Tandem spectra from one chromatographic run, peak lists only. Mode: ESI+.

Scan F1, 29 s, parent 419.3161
[327.051, 671];[303.013, 4724];[301.013, 674];[295.126, 463];[288.999, 649];[265.079, 10000];[263.100, 566];[246.952, 483];[232.935, 727];[229.014, 457];[213.124, 456];[172.097, 554];[171.114, 573];[154.086, 698];[149.033, 1497];[149.022, 3506];[85.101, 1520]

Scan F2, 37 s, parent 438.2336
[438.236, 1167];[408.222, 10000];[390.211, 420];[263.148, 2206]

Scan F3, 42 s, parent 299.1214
[299.121, 5898];[267.095, 10000]

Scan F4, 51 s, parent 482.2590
[482.259, 8267];[450.233, 10000];[432.225, 540];[305.158, 1283];[263.147, 1251]

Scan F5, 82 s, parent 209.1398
[209.137, 2338];[150.063, 439];[147.101, 706];[133.086, 2002];[121.085, 953];[103.076, 10000];[89.060, 5723]

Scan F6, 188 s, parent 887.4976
[887.498, 10000];[625.405, 2871];[565.696, 182];[467.224, 810];[424.264, 1075];[423.262, 713];[415.269, 785];[325.276, 281];[311.257, 266];[308.198, 208];[257.088, 1098];[169.097, 275];[121.150, 147];[113.982, 140];[86.096, 353]

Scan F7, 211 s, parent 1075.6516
[1075.653, 10000];[1057.645, 490];[978.597, 583];[962.573, 158];[960.591, 135];[932.599, 449];[865.516, 1192];[768.462, 318];[655.381, 359];[653.401, 199];[625.406, 2202];[558.326, 312];[512.320, 430];[445.242, 524];[415.268, 915];[348.190, 359];[302.183, 178]

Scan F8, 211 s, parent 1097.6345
[1097.635, 10000];[982.579, 159];[960.592, 543];[932.597, 2949];[833.537, 123];[677.373, 135];[633.378, 145];[625.405, 1747];[512.320, 717];[467.225, 1190];[423.236, 139];[415.269, 637];[302.185, 128];[160.035, 899]

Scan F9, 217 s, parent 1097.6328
[1097.633, 10000];[960.579, 552];[932.596, 2476];[932.088, 385];[625.403, 2263];[549.623, 364];[501.476, 444];[467.222, 1381];[415.265, 574];[414.920, 389];[222.027, 432];[164.845, 298];[160.035, 813];[139.998, 299];[134.906, 293]

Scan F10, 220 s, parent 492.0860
[492.086, 10000];[457.977, 376];[418.819, 395];[400.039, 5518];[378.379, 406];[364.174, 3201];[274.141, 3611];[273.133, 6968];[272.126, 2301];[250.144, 2742];[233.118, 581];[232.132, 520];[229.122, 1656];[229.107, 2435];[214.083, 447];[212.091, 446];[202.085, 589];[201.076, 2368];[189.076, 491];[187.112, 367];[186.053, 1860];[160.060, 3069];[158.158, 438];[157.063, 536];[104.034, 811]

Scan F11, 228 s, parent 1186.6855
[1186.679, 10000];[865.522, 714];[736.436, 2173];[672.519, 496];[619.329, 511];[558.332, 513];[526.305, 944];[512.327, 1318];[445.241, 497];[310.100, 424];[296.075, 464]

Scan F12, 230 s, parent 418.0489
[418.048, 4058];[290.136, 9961];[251.128, 846];[247.131, 1285];[246.962, 955];[233.117, 1212];[204.063, 10000];[191.106, 1610]

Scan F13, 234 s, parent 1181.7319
[532.315, 501];[518.332, 1238];[504.322, 463];[490.339, 425];[423.316, 409];[423.260, 10000];[326.208, 508];[322.176, 583];[308.197, 2263];[280.203, 2024];[211.144, 1329];[195.113, 450];[183.149, 1453];[126.055, 452];[86.096, 1282]

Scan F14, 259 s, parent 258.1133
[258.113, 7534];[240.269, 5508];[223.170, 547];[194.115, 2920];[179.128, 1038];[178.120, 2576];[152.069, 3843];[150.089, 4858];[137.081, 5845];[136.073, 2024];[108.042, 1581];[95.034, 10000]

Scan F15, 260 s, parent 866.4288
[866.429, 10000];[862.151, 362];[579.295, 1238];[466.698, 345];[422.112, 1608];[411.930, 363];[404.103, 400];[397.214, 779];[381.223, 323];[379.204, 1320];[377.188, 345];[282.053, 393];[183.950, 329];[183.869, 349];[179.189, 324];[112.087, 352]

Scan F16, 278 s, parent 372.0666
[327.008, 915];[251.000, 2325];[174.992, 3660];[98.984, 10000]

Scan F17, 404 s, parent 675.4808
[675.481, 10000];[549.413, 7148];[467.335, 1152];[449.324, 889]

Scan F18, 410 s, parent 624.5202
[607.392, 3977];[561.454, 928];[551.329, 5981];[505.391, 1056];[495.266, 10000];[477.394, 635];[439.204, 5928];[383.141, 3767];[327.078, 2053];[311.293, 920];[309.169, 430];[297.278, 1246];[291.158, 880];[283.263, 1412];[269.248, 639];[253.107, 706];[235.097, 756];[125.023, 798]

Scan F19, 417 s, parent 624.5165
[324.326, 842];[311.294, 1431];[297.278, 1935];[296.295, 768];[283.263, 2366];[269.248, 1131];[225.113, 410];[209.154, 10000];[207.102, 1185];[179.107, 557];[153.092, 856]

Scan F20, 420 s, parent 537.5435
[299.305, 2310];[282.279, 10000];[281.295, 2969]

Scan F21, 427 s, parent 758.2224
[503.108, 933];[429.089, 1483];[415.037, 1462];[359.029, 3948];[355.070, 1450];[344.977, 1665];[299.061, 10000];[285.009, 1064];[281.050, 1047];[239.095, 2583];[225.043, 1914];[221.085, 776];[167.056, 3384];[149.045, 1820];[91.057, 2610]

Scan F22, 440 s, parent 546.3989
[546.400, 10000];[276.108, 462];[222.099, 7710];[204.088, 1340];[172.116, 8765];[146.063, 1489];[128.143, 430];[116.053, 3293];[104.017, 724];[89.042, 524];[85.101, 663]

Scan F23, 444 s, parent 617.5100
[617.515, 10000];[585.449, 210];[561.450, 3491];[347.893, 144];[312.298, 2976];[311.294, 2384];[309.170, 614];[284.264, 201];[249.148, 147];[233.154, 678];[207.102, 169];[81.070, 195]

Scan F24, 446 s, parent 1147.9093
[585.450, 4062];[567.439, 1584];[529.386, 541];[511.376, 10000];[510.369, 637];[257.151, 721]

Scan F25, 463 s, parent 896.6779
[896.677, 1766];[302.151, 10000];[222.186, 598];[204.175, 2915]

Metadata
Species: Amycolatopsis
Mass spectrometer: Q-Exactive
Preparation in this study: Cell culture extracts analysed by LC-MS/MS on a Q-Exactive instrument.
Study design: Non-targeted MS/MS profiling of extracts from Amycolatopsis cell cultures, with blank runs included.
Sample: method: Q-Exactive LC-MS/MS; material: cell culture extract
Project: Amycolatopsis Extracts
Accession: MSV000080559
